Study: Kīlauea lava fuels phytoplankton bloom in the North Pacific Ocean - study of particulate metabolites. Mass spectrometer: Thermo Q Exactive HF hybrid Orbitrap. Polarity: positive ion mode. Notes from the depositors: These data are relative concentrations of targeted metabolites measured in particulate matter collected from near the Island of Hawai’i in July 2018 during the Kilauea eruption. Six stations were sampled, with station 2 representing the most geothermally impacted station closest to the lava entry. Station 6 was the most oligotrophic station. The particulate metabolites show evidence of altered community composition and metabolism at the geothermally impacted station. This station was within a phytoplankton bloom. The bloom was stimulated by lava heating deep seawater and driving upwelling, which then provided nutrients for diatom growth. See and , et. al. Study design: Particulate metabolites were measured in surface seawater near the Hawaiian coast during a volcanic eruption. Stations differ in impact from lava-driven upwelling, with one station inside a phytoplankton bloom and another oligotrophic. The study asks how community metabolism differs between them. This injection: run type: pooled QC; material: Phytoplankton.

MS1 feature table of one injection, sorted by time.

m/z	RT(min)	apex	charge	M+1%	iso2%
100.076	9.15	4.3e5	-	-	-
95.044	9.15	3.3e5	-	-	-
227.201	9.15	5.9e4	-	-	-
125.045	9.15	5.0e4	-	-	-
113.518	9.16	3.1e4	-	-	-
124.544	9.17	4.0e5	-	-	-
90.009	9.17	4.1e4	-	-	-
310.862	9.17	3.2e4	-	-	-
224.988	9.18	4.2e4	-	-	-
297.206	9.19	5.6e4	-	-	-
115.016	9.19	3.6e4	-	-	-
109.042	9.20	1.0e5	-	-	-
211.004	9.20	3.8e4	-	-	-
181.071	9.20	3.7e4	-	-	-
318.300	9.21	5.9e5	1	18	-
274.090	9.21	3.2e4	-	-	-
130.008	9.22	2.5e5	-	-	-
249.185	9.23	6.8e4	-	-	-
288.253	9.23	6.5e4	-	-	-
208.099	9.23	6.2e4	-	-	-
341.196	9.23	5.6e4	-	-	-
129.536	9.23	3.7e4	-	-	-
142.052	9.23	3.4e4	-	-	-
295.190	9.24	3.4e5	1	17	-
101.985	9.24	8.3e4	-	-	-
113.518	9.24	4.0e4	-	-	-
111.024	9.24	3.5e4	-	-	-
119.086	9.24	3.1e4	-	-	-
321.242	9.25	6.8e4	-	-	-
494.811	9.25	3.5e4	-	-	-
535.838	9.25	3.4e4	-	-	-
100.076	9.26	4.3e5	-	-	-
132.035	9.26	4.1e4	-	-	-
143.048	9.26	4.0e4	-	-	-
121.101	9.26	3.3e4	-	-	-
266.884	9.28	6.3e4	-	-	-
111.092	9.28	3.6e4	-	-	-
95.044	9.29	3.3e5	-	-	-
128.107	9.29	3.3e4	-	-	-
271.190	9.29	3.1e4	-	-	-
102.089	9.29	1.3e5	-	-	-
244.263	9.29	1.0e5	-	-	-
415.212	9.30	7.1e4	-	-	-
125.045	9.30	6.2e4	-	-	-
214.256	9.30	4.6e4	-	-	-
92.037	9.31	2.6e5	-	-	-
225.030	9.31	2.4e5	-	-	-
101.981	9.31	1.1e5	-	-	-
145.075	9.31	5.3e4	-	-	-
109.960	9.31	4.2e4	-	-	-
124.544	9.32	4.5e5	-	-	-
101.980	9.32	2.1e5	-	-	-
122.475	9.32	1.1e5	-	-	-
98.985	9.32	7.7e4	-	-	-
166.899	9.32	5.5e4	-	-	-
146.887	9.32	4.8e4	-	-	-
154.889	9.32	3.9e4	-	-	-
135.097	9.32	3.6e4	-	-	-
167.126	9.32	3.6e4	-	-	-
122.477	9.32	6.1e4	-	-	-
328.837	9.32	4.7e4	-	-	-
112.038	9.32	4.2e4	-	-	-
333.206	9.32	4.2e4	-	-	-
269.211	9.33	4.6e4	-	-	-
135.044	9.34	3.9e4	-	-	-
90.009	9.34	3.3e4	-	-	-
321.242	9.35	9.8e4	-	-	-
95.044	9.36	3.4e5	-	-	-
254.248	9.36	7.7e4	-	-	-
200.237	9.36	5.0e4	-	-	-
199.008	9.37	3.3e4	-	-	-
100.076	9.38	4.3e5	-	-	-
226.180	9.38	5.8e4	-	-	-
180.175	9.38	4.2e4	-	-	-
227.200	9.39	7.0e4	-	-	-
153.127	9.39	3.4e4	-	-	-
207.124	9.40	3.9e4	-	-	-
336.869	9.40	3.8e4	-	-	-
243.195	9.40	1.4e5	-	-	-
102.301	9.41	4.7e4	-	-	-
297.242	9.41	4.1e4	-	-	-
92.037	9.41	2.8e5	-	-	-
241.173	9.42	4.2e4	-	-	-
244.227	9.42	3.8e4	-	-	-
152.039	9.42	3.6e4	-	-	-
143.048	9.42	3.1e4	-	-	-
112.018	9.45	6.1e5	-	-	-
303.884	9.45	2.1e5	-	-	-
288.253	9.45	1.5e5	-	-	-
111.522	9.45	1.5e5	-	-	-
228.933	9.45	1.4e5	-	-	-
184.986	9.45	1.3e5	-	-	-
170.469	9.45	1.2e5	-	-	-
132.035	9.45	1.1e5	-	-	-
113.017	9.45	1.0e5	-	-	-
102.092	9.45	9.7e4	-	-	-
90.507	9.45	8.9e4	-	-	-
133.530	9.45	6.6e4	-	-	-
249.939	9.45	6.5e4	-	-	-
508.828	9.45	6.5e4	-	-	-
